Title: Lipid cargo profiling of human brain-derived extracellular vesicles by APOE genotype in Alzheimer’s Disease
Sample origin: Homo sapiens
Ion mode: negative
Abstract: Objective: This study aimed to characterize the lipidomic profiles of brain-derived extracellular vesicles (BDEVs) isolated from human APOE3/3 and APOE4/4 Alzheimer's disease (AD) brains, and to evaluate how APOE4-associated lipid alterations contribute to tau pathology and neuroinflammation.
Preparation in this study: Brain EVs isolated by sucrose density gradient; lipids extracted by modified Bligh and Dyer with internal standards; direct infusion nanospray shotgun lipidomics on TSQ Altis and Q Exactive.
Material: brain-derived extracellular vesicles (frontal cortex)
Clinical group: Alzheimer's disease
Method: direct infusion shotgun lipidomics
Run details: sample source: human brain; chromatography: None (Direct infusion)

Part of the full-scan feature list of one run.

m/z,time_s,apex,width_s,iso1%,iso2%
766.943,13,6.3e4,5,-,-
818.439,13,1.2e5,16,-,-
891.932,13,1.0e5,21,-,-
902.453,13,8.7e4,16,-,-
736.489,13,8.2e4,14,-,-
959.428,13,8.2e4,9,-,-
739.511,13,7.8e4,13,-,-
698.289,13,7.6e4,9,-,-
756.938,13,7.3e4,8,-,-
744.520,13,6.7e4,8,-,-
791.559,13,6.7e4,4,-,-
850.564,13,6.2e4,5,-,-
641.352,13,6.1e4,5,-,-
831.526,13,6.1e4,21,-,-
649.956,14,1.1e5,18,-,-
816.939,14,7.4e4,4,-,-
913.584,14,7.4e4,21,-,-
825.581,14,6.9e4,10,-,-
587.320,14,5.4e4,4,-,-
737.999,15,9.2e4,33,-,-
736.407,15,5.3e4,5,-,-
857.543,15,1.3e5,39,-,-
621.445,15,8.9e4,4,-,-
850.525,15,8.5e4,31,-,-
834.567,15,7.7e4,13,-,-
908.645,15,7.3e4,14,-,-
674.487,15,7.2e4,19,-,-
930.538,15,6.6e4,5,-,-
748.503,15,6.1e4,4,-,-
618.954,15,5.0e4,4,-,-
685.594,16,6.9e4,16,-,-
634.338,16,5.5e4,11,-,-
552.459,16,5.4e4,5,-,-
754.541,16,5.2e4,4,-,-
884.934,16,5.2e4,5,-,-
626.530,16,7.2e4,8,-,-
917.543,16,7.1e4,4,-,-
830.951,16,6.1e4,7,-,-
870.552,16,5.7e4,15,-,-
585.436,16,5.7e4,18,-,-
